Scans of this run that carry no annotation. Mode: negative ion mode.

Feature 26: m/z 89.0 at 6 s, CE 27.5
88.9 (100), 87.8 (4)

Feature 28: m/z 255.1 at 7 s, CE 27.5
236.9 (100), 255.2 (54), 237.9 (15), 211.0 (12), 227.2 (9), 235.9 (9), 244.8 (7), 195.4 (5), 226.1 (3), 179.3 (3), 205.9 (3), 167.9 (2), 215.9 (2), 219.1 (2)

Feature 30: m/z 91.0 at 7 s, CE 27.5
91.0 (100), 71.0 (6), 59.0 (5), 89.0 (2)

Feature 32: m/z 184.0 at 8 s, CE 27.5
138.9 (100), 164.9 (83), 89.0 (35), 109.0 (32), 125.1 (19), 139.9 (15), 113.0 (12), 166.0 (11), 121.0 (11), 153.0 (11), 92.0 (11), 126.9 (11), 123.2 (8), 141.3 (8)

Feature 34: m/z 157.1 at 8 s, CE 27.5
157.0 (100), 113.1 (11), 139.0 (7), 95.2 (1), 112.0 (1), 127.1 (1), 113.8 (1), 129.2 (1), 137.9 (1), 101.0 (1)

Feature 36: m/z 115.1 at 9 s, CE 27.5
114.9 (100), 71.0 (1), 59.0 (1), 111.9 (1)

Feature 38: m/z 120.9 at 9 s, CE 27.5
120.9 (100), 76.8 (2), 93.0 (1)

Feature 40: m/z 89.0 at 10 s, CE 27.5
89.0 (100), 87.9 (6)

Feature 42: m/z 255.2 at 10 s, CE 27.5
236.9 (100), 255.2 (42), 246.0 (19), 235.8 (12), 211.2 (9), 197.1 (8), 225.4 (5), 210.3 (5), 191.9 (4), 125.0 (3), 238.0 (3), 155.3 (3), 148.3 (3), 228.4 (2)

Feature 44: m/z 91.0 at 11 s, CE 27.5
90.9 (100), 71.0 (9), 58.9 (6), 89.0 (4)

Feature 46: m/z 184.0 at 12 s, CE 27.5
165.1 (100), 139.0 (65), 89.0 (63), 141.2 (21), 109.1 (20), 140.0 (14), 125.3 (14), 113.0 (12), 68.9 (11), 97.0 (10), 93.5 (9), 112.3 (7), 101.1 (7), 57.1 (5)

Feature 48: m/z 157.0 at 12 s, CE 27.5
157.1 (100), 113.1 (8), 139.1 (5), 126.9 (3), 111.1 (2), 137.8 (2), 114.1 (2), 85.1 (1), 112.1 (1)

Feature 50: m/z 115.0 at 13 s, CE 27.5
115.0 (100), 71.1 (1), 96.9 (1)

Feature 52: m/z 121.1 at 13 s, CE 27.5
121.0 (100), 77.1 (2), 92.9 (1), 101.0 (1)

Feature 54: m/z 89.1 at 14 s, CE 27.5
89.0 (100), 58.9 (1)

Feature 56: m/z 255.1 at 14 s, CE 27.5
236.7 (100), 255.1 (37), 211.1 (21), 237.9 (15), 233.9 (15), 247.0 (7), 232.5 (6), 193.0 (5), 209.3 (5), 192.2 (4), 198.7 (4), 246.0 (3), 235.0 (3), 169.9 (3)

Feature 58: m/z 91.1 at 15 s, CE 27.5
91.0 (100), 70.9 (10), 59.0 (4), 88.9 (2)

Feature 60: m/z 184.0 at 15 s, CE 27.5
139.1 (100), 165.0 (100), 89.0 (57), 109.1 (25), 96.7 (25), 125.1 (25), 167.1 (20), 92.8 (14), 107.2 (10), 155.0 (9), 100.9 (9), 166.0 (8), 121.1 (8), 153.1 (7)

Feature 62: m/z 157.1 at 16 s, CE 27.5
157.0 (100), 113.0 (11), 138.9 (6), 100.8 (2), 85.0 (1), 140.0 (1), 97.1 (1), 114.0 (1), 130.1 (1)

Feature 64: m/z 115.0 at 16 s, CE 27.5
115.1 (100), 71.0 (1)

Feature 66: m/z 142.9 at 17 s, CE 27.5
143.2 (100), 142.6 (27), 98.9 (9), 125.0 (4), 115.0 (2), 113.9 (1), 84.9 (1), 96.9 (1)

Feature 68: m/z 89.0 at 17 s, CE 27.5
89.0 (100), 88.0 (10)

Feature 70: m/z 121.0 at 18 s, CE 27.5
121.0 (100), 77.0 (2), 93.0 (1)

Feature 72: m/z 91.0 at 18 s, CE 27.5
90.9 (100), 71.0 (6), 88.9 (4), 59.0 (4), 59.9 (1)

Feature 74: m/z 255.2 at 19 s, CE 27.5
236.8 (100), 245.9 (24), 211.1 (16), 245.0 (16), 237.9 (14), 255.1 (12), 246.6 (7), 231.6 (7), 192.1 (7), 92.7 (3), 209.3 (3), 223.2 (2), 99.3 (2), 174.4 (2)

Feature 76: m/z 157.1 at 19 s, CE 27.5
157.1 (100), 139.0 (6), 113.1 (5), 112.4 (2), 98.9 (1), 129.2 (1), 71.0 (1), 128.0 (1), 100.9 (1), 114.9 (1)

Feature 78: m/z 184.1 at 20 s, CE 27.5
139.1 (100), 165.1 (73), 108.9 (51), 88.9 (28), 141.0 (28), 140.0 (12), 92.2 (11), 101.0 (11), 97.1 (10), 153.2 (10), 166.1 (8), 113.2 (8), 125.1 (7), 122.9 (6)

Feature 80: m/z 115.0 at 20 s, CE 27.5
115.0 (100), 96.9 (2), 86.9 (1), 71.0 (1)

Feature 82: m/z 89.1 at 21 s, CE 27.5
89.0 (100), 88.0 (15)

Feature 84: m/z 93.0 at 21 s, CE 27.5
92.9 (100)

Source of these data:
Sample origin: Rattus norvegicus
MS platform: Thermo Q Exactive Orbitrap
Run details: material: brain tissue; method: negative mode, reversed phase C18-PFP; chromatography: Reversed phase; ACE Excel 2 C18-PFP (100 x 2.1mm, 2um)
Project: Cocaine administration and withdrawal
Repository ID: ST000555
